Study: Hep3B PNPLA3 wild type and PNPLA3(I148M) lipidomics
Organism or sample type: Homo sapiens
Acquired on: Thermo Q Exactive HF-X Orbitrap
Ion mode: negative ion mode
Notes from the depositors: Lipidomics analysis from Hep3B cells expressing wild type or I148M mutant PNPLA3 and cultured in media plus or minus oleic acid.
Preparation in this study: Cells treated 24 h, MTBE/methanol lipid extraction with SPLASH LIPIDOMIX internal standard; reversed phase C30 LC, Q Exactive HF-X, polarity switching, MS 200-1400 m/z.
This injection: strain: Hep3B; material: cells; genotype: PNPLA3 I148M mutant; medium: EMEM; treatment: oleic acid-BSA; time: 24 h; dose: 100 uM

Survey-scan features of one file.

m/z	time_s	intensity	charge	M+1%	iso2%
221.8784	1336	7.8e4	-	-	-
831.8541	1336	5.4e4	1	55	-
567.5363	1336	4.5e4	1	51	-
240.9284	1336	4.3e4	-	-	-
575.4343	1336	3.8e4	-	-	-
402.9845	1337	1.9e5	-	-	-
333.9380	1337	6.9e4	-	-	-
582.8802	1337	6.2e4	-	-	-
512.8784	1337	3.9e4	-	-	-
528.9307	1337	3.7e4	-	-	-
526.8549	1337	3.7e4	-	-	-
439.8884	1337	3.6e4	-	-	-
510.8811	1338	9.6e4	-	-	-
606.9470	1338	9.4e4	-	-	-
506.9817	1338	3.9e4	-	-	-
280.8983	1339	6.2e4	-	-	-
248.9843	1339	4.8e4	-	-	-
249.0293	1340	1.0e5	-	-	-
249.0365	1342	5.4e4	-	-	-
740.8473	1342	4.4e4	-	-	-
714.8443	1342	4.1e4	-	-	-
248.9318	1343	4.8e4	-	-	-
248.8874	1344	1.1e5	-	-	-
453.9259	1344	4.7e4	-	-	-
624.8679	1344	4.0e4	-	-	-
596.9182	1344	3.7e4	-	-	-
248.8922	1346	7.0e4	-	-	-
299.9797	1347	3.6e4	-	-	-
625.5781	1348	3.7e4	-	-	-
481.3322	1349	9.1e4	-	-	-
248.8912	1352	4.9e4	-	-	-
513.4334	1353	5.0e4	-	-	-
781.6077	1354	3.9e4	1	51	-
816.6075	1355	4.5e4	-	-	-
770.5740	1356	5.8e4	-	-	-
860.5902	1357	1.8e5	-	-	-
794.6324	1357	1.2e5	1	26	-
844.5956	1358	8.2e4	1	34	-
778.6374	1361	4.4e4	-	-	-
717.6110	1364	5.3e4	-	-	-
581.5275	1365	1.7e5	1	45	-
249.0296	1365	7.6e4	-	-	-
214.4832	1365	6.7e4	-	-	-
761.6053	1365	6.2e4	-	-	-
248.8851	1365	5.8e4	-	-	-
497.4578	1365	4.3e4	-	-	-
664.9058	1365	4.0e4	-	-	-
507.4781	1365	3.6e4	-	-	-
248.9724	1366	3.1e5	-	-	-
241.9959	1366	1.2e5	-	-	-
578.8686	1366	8.6e4	-	-	-
412.3877	1366	6.8e4	-	-	-
295.9513	1366	4.6e4	-	-	-
615.5028	1366	4.1e4	-	-	-
456.4140	1366	3.7e4	-	-	-
242.9944	1367	5.4e4	-	-	-
790.8109	1367	4.0e4	-	-	-
1012.8741	1368	7.2e4	-	-	-
685.5882	1369	6.3e4	-	-	-
860.8476	1369	4.0e4	-	-	-
599.5076	1370	3.6e4	-	-	-
571.4760	1371	4.8e4	-	-	-
471.4041	1372	6.8e4	-	-	-
482.3356	1376	3.9e4	-	-	-
265.1478	1377	4.3e4	-	-	-
249.0359	1377	4.1e4	-	-	-
621.4752	1378	4.1e4	-	-	-
244.9005	1380	1.7e5	-	-	-
815.5628	1382	3.7e4	-	-	-
627.5389	1383	3.6e4	-	-	-
637.5900	1384	6.3e4	-	-	-
795.6343	1384	3.9e4	-	-	-
769.5701	1385	1.2e5	-	-	-
625.5780	1386	3.8e4	-	-	-
764.6076	1387	3.8e4	-	-	-
214.4860	1388	4.3e4	-	-	-
699.6035	1388	3.7e4	-	-	-
569.4945	1389	3.9e4	-	-	-
1018.8404	1389	3.7e4	-	-	-
479.4468	1390	3.8e4	-	-	-
815.6041	1391	1.3e5	-	-	-
781.6071	1391	4.7e4	-	-	-
845.5972	1391	4.7e4	-	-	-
1141.8425	1391	3.7e4	1	83	-
843.5925	1392	1.6e5	-	-	-
742.6318	1392	5.9e4	-	-	-
1007.8970	1392	5.0e4	-	-	-
812.5855	1392	4.8e4	-	-	-
795.5875	1392	4.4e4	-	-	-
645.1506	1392	3.7e4	-	-	-
744.5987	1393	1.0e5	-	-	-
841.6268	1393	3.6e4	-	-	-
778.6374	1394	5.5e4	-	-	-
659.4539	1394	4.3e4	-	-	-
688.9572	1395	4.1e4	-	-	-
860.5901	1396	2.1e5	-	-	-
686.5085	1396	3.7e4	-	-	-
743.5953	1398	1.8e5	-	-	-
541.4846	1398	9.7e4	-	-	-
1029.8723	1398	9.6e4	-	-	-
